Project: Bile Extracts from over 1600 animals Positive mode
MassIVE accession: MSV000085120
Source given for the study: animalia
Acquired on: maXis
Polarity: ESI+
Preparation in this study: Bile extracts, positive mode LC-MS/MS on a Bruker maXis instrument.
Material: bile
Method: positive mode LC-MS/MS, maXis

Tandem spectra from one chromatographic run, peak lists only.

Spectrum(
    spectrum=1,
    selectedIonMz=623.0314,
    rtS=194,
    mz=[125.992, 269.936, 287.949, 289.943, 290.929, 291.937, 292.925, 311.947, 329.962, 331.954, 333.948, 349.967, 351.958, 353.954, 354.947, 371.970, 373.964, 391.975, 393.968, 395.969, 413.976, 415.973, 455.987, 457.984, 475.992, 477.990, 478.982, 540.007, 541.009, 558.016, 559.014, 623.033],
    intensity=[44, 51, 35, 58, 47, 45, 34, 42, 55, 115, 49, 35, 94, 46, 35, 34, 43, 33, 231, 50, 148, 140, 188, 58, 236, 389, 44, 999, 109, 342, 36, 951]
)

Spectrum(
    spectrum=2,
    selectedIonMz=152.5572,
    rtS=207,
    mz=[123.096, 139.006],
    intensity=[821, 999]
)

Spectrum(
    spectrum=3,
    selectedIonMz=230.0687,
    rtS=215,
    mz=[105.014, 105.033, 106.035, 118.977, 145.014, 149.059, 150.066, 151.062, 160.997, 163.033, 175.095, 178.997, 181.041, 181.097, 197.010, 207.011, 215.025, 216.024, 219.018, 228.117],
    intensity=[82, 634, 139, 38, 51, 999, 165, 37, 41, 133, 39, 52, 102, 81, 270, 40, 718, 86, 59, 37]
)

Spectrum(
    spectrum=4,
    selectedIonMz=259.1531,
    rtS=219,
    mz=[99.045, 125.103, 149.007, 157.086, 158.099, 163.130, 167.026, 176.927, 186.094, 200.136, 203.107, 216.092, 217.063, 217.111, 218.120, 228.138, 259.149],
    intensity=[165, 119, 139, 200, 203, 122, 119, 129, 142, 999, 114, 111, 169, 931, 227, 141, 111]
)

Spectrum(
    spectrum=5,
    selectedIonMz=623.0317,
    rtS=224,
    mz=[125.991, 204.972, 269.939, 287.945, 289.940, 290.928, 291.938, 292.921, 329.956, 331.952, 333.947, 349.964, 351.961, 352.941, 353.954, 371.969, 373.964, 391.975, 393.971, 395.967, 411.976, 413.979, 415.972, 416.960, 455.985, 457.988, 475.994, 477.989, 478.992, 494.005, 540.006, 541.012, 558.020, 559.020, 602.025, 623.032],
    intensity=[31, 37, 39, 60, 77, 54, 50, 34, 50, 143, 40, 39, 117, 39, 60, 31, 70, 40, 242, 51, 33, 161, 167, 44, 209, 61, 255, 398, 42, 33, 999, 111, 350, 43, 33, 848]
)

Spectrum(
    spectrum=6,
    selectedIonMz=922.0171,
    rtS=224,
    mz=[181.044, 236.052, 247.947, 644.023, 677.932, 789.984, 791.004, 823.571, 922.016],
    intensity=[9, 9, 10, 15, 10, 15, 12, 10, 999]
)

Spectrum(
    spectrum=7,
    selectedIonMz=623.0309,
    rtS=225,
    mz=[125.990, 204.972, 269.939, 287.944, 289.942, 290.925, 291.942, 329.960, 331.952, 333.949, 349.962, 351.961, 352.946, 353.958, 373.966, 391.973, 393.970, 395.963, 411.984, 413.976, 415.974, 416.959, 455.987, 457.988, 475.994, 477.989, 478.976, 540.007, 541.009, 558.015, 559.018, 623.033],
    intensity=[42, 37, 54, 39, 69, 41, 46, 59, 122, 47, 44, 101, 38, 57, 45, 50, 256, 49, 34, 162, 146, 56, 224, 61, 228, 402, 38, 980, 121, 380, 55, 999]
)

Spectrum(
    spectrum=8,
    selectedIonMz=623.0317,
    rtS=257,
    mz=[125.991, 269.935, 289.944, 290.928, 291.938, 292.920, 311.946, 329.954, 331.951, 333.945, 349.965, 351.958, 353.954, 373.963, 393.970, 395.968, 413.977, 415.973, 416.957, 455.986, 457.985, 475.988, 477.990, 478.986, 540.006, 541.009, 558.018, 559.022, 623.032],
    intensity=[36, 47, 71, 60, 41, 35, 36, 49, 104, 50, 37, 89, 46, 42, 162, 41, 138, 140, 38, 184, 70, 210, 384, 54, 999, 125, 356, 41, 916]
)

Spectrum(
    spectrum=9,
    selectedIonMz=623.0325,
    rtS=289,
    mz=[125.992, 204.971, 269.937, 274.933, 287.949, 288.928, 289.941, 290.927, 291.936, 292.924, 329.953, 331.952, 333.950, 349.965, 351.958, 353.955, 373.961, 393.973, 395.964, 411.980, 413.972, 415.971, 416.959, 455.987, 457.983, 475.991, 477.990, 478.980, 540.005, 541.008, 558.019, 602.025, 623.032],
    intensity=[46, 44, 52, 36, 53, 38, 73, 57, 45, 32, 46, 124, 37, 32, 91, 43, 50, 236, 32, 36, 123, 136, 37, 183, 79, 273, 436, 49, 999, 132, 315, 39, 875]
)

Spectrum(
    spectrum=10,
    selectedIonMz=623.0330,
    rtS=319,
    mz=[125.993, 245.936, 267.939, 269.932, 274.934, 287.945, 289.945, 290.924, 291.939, 309.946, 311.946, 329.954, 331.954, 333.951, 351.961, 352.943, 353.956, 373.956, 393.971, 395.964, 413.973, 414.964, 415.973, 455.987, 457.985, 475.992, 477.988, 478.987, 540.005, 541.008, 558.016, 559.008, 623.034],
    intensity=[31, 36, 34, 42, 35, 54, 98, 44, 35, 36, 33, 34, 141, 54, 124, 38, 60, 57, 208, 36, 183, 30, 157, 199, 62, 219, 359, 45, 999, 100, 259, 40, 882]
)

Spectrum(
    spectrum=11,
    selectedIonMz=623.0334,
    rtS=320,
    mz=[204.977, 245.938, 269.941, 287.945, 289.943, 290.928, 291.939, 309.952, 329.951, 331.955, 333.950, 349.963, 351.961, 352.944, 353.954, 354.933, 373.966, 391.982, 393.971, 395.964, 413.973, 415.974, 416.962, 455.988, 457.983, 475.996, 477.988, 478.988, 494.009, 520.003, 540.008, 541.015, 558.017, 559.023, 602.019, 623.034],
    intensity=[32, 36, 39, 64, 98, 34, 48, 49, 36, 139, 52, 39, 82, 50, 68, 30, 64, 33, 272, 45, 154, 148, 35, 243, 68, 232, 418, 66, 33, 45, 999, 107, 353, 49, 31, 817]
)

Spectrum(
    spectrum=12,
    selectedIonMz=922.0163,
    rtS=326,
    mz=[184.077, 189.055, 199.147, 301.164, 336.980, 364.229, 438.163, 470.918, 471.961, 646.382, 668.507, 922.018],
    intensity=[49, 21, 21, 22, 22, 25, 21, 25, 27, 22, 24, 999]
)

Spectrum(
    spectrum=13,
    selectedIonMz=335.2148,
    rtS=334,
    mz=[105.033, 106.036, 148.052, 149.005, 149.061, 150.061, 151.067, 173.054, 197.121, 198.014, 215.028, 215.999, 216.174, 217.009, 220.137, 298.049],
    intensity=[339, 109, 62, 129, 999, 565, 67, 47, 58, 52, 100, 48, 56, 48, 51, 52]
)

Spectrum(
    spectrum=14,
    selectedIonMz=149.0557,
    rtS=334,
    mz=[105.034, 106.036, 149.058],
    intensity=[999, 137, 143]
)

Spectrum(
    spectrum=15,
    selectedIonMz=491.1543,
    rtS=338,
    mz=[104.107, 105.034, 106.043, 115.055, 149.060, 150.055, 179.001, 184.073, 197.012, 214.904, 215.024, 216.034, 223.027, 258.112, 267.039, 285.017, 285.061, 286.062, 311.265, 334.008, 334.098, 337.083, 337.111, 345.052, 346.072, 362.850, 371.077, 372.081, 389.085, 399.068, 417.104, 475.103, 476.079, 476.118, 476.308, 488.158],
    intensity=[74, 669, 71, 26, 924, 72, 31, 999, 24, 34, 172, 41, 32, 57, 83, 31, 167, 58, 83, 27, 178, 43, 41, 83, 32, 25, 200, 90, 125, 30, 25, 448, 31, 170, 53, 30]
)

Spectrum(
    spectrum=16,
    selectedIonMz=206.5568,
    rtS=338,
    mz=[105.033, 106.036, 119.003, 135.082, 160.986, 172.987, 179.005, 179.130, 197.008, 198.007, 202.014],
    intensity=[999, 166, 112, 159, 199, 109, 305, 109, 819, 118, 204]
)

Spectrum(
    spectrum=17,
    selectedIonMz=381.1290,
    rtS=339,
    mz=[105.015, 105.035, 106.031, 150.063, 184.081, 267.219, 315.139, 381.128],
    intensity=[20, 50, 20, 22, 23, 20, 20, 999]
)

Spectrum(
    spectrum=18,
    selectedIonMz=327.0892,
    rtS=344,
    mz=[152.065, 153.062, 215.029, 226.065, 229.104, 233.036, 234.041, 251.040, 273.055, 275.055, 280.046, 281.031, 295.068, 296.070, 327.088],
    intensity=[56, 29, 23, 23, 24, 47, 23, 39, 22, 53, 125, 22, 999, 132, 285]
)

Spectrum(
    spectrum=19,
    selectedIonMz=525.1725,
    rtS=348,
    mz=[104.109, 136.923, 157.073, 157.095, 161.814, 184.072, 185.075, 186.021, 186.080, 197.114, 224.100, 257.081, 305.084, 333.094, 335.126, 337.116, 338.100, 403.139, 404.166, 425.980, 525.172],
    intensity=[24, 14, 36, 32, 19, 138, 42, 15, 18, 15, 15, 14, 37, 57, 21, 26, 19, 26, 15, 14, 999]
)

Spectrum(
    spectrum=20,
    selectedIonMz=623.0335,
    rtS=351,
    mz=[125.991, 168.001, 184.073, 267.940, 269.934, 287.949, 289.938, 290.928, 291.934, 292.922, 311.947, 329.964, 331.954, 333.952, 337.106, 351.957, 352.939, 353.955, 354.942, 393.922, 393.969, 395.965, 411.982, 413.975, 414.974, 415.972, 455.984, 457.965, 457.991, 475.990, 477.988, 478.993, 540.006, 541.005, 558.014, 623.032],
    intensity=[60, 42, 82, 46, 52, 62, 76, 56, 58, 42, 62, 71, 154, 47, 127, 96, 60, 44, 46, 51, 271, 89, 45, 202, 59, 192, 250, 49, 57, 273, 458, 64, 999, 132, 360, 864]
)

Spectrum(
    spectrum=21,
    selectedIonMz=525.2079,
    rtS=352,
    mz=[125.000, 142.925, 157.082, 177.139, 184.073, 191.008, 243.080, 261.110, 262.118, 287.079, 305.096, 305.993, 306.093, 337.099, 403.180, 404.176, 409.125, 410.126, 431.059, 522.361, 525.211],
    intensity=[47, 44, 264, 43, 275, 41, 51, 566, 101, 51, 575, 45, 67, 38, 218, 61, 257, 70, 37, 39, 999]
)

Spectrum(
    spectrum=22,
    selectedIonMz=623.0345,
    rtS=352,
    mz=[125.992, 184.074, 204.972, 245.937, 247.931, 269.933, 287.945, 289.941, 290.927, 291.941, 309.946, 329.955, 331.953, 333.950, 337.105, 351.959, 352.945, 353.957, 371.966, 373.963, 391.976, 393.965, 395.969, 413.979, 415.973, 416.962, 455.987, 475.994, 477.987, 478.990, 494.008, 539.904, 540.005, 541.004, 558.014, 623.033],
    intensity=[40, 44, 48, 50, 48, 53, 59, 94, 62, 51, 54, 65, 106, 58, 70, 108, 45, 54, 48, 64, 49, 228, 53, 167, 209, 42, 276, 232, 365, 66, 52, 87, 997, 125, 305, 999]
)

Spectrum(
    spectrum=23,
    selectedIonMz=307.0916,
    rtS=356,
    mz=[105.033, 106.037, 123.048, 133.064, 133.089, 163.031, 163.075, 164.077, 164.152, 173.136, 175.144, 184.067, 193.118, 206.166, 215.025, 228.981, 288.191, 305.204, 307.092],
    intensity=[999, 79, 36, 36, 54, 41, 665, 179, 41, 30, 56, 36, 148, 37, 37, 47, 33, 54, 87]
)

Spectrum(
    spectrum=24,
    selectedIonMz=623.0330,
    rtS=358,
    mz=[289.940, 291.939, 331.952, 337.103, 338.107, 339.110, 351.960, 353.957, 391.975, 393.969, 413.974, 415.974, 455.991, 457.987, 475.993, 477.986, 478.980, 540.008, 541.008, 558.015, 623.034],
    intensity=[24, 21, 48, 999, 207, 33, 33, 24, 24, 77, 65, 55, 68, 22, 72, 146, 21, 386, 50, 101, 351]
)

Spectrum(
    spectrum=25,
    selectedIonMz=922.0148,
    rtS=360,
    mz=[166.047, 184.073, 207.136, 211.030, 260.088, 292.091, 392.160, 417.177, 459.151, 529.213, 530.222, 786.147, 922.009],
    intensity=[38, 152, 33, 33, 36, 110, 40, 58, 56, 183, 56, 35, 999]
)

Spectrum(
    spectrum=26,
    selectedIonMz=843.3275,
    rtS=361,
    mz=[146.977, 184.074, 238.117, 239.125, 260.103, 261.119, 292.093, 293.098, 529.059, 529.207, 530.207, 531.144, 531.223],
    intensity=[34, 72, 118, 22, 201, 21, 999, 195, 23, 912, 355, 28, 98]
)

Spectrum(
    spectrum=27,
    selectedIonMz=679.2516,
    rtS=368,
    mz=[184.072, 337.102, 338.105, 339.112, 365.132, 366.138, 367.141],
    intensity=[41, 999, 229, 40, 536, 156, 30]
)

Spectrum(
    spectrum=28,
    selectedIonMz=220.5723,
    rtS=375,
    mz=[105.034, 106.035, 115.075, 132.973, 135.045, 146.974, 150.986, 154.967, 160.995, 163.076, 164.987, 165.097, 170.975, 179.003, 182.969, 195.941, 197.009, 200.983, 201.979, 212.982, 215.022, 215.093, 216.026, 217.035, 219.034],
    intensity=[806, 136, 37, 56, 59, 68, 45, 39, 76, 48, 38, 49, 56, 178, 50, 44, 325, 49, 44, 215, 999, 37, 87, 40, 37]
)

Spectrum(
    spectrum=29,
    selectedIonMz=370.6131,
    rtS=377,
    mz=[104.998, 105.033, 106.037, 163.074, 164.078, 253.016, 254.018, 293.044, 311.055, 317.007, 368.140],
    intensity=[30, 999, 74, 708, 110, 130, 23, 27, 41, 32, 57]
)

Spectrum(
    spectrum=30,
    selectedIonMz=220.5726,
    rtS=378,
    mz=[105.032, 105.079, 106.038, 123.088, 149.090, 154.977, 160.989, 173.017, 175.124, 178.118, 179.001, 197.011, 201.158, 202.021, 208.036, 211.976, 213.954, 214.986, 215.020, 216.015],
    intensity=[847, 54, 95, 60, 64, 92, 180, 54, 96, 65, 225, 309, 66, 105, 56, 67, 71, 123, 999, 97]
)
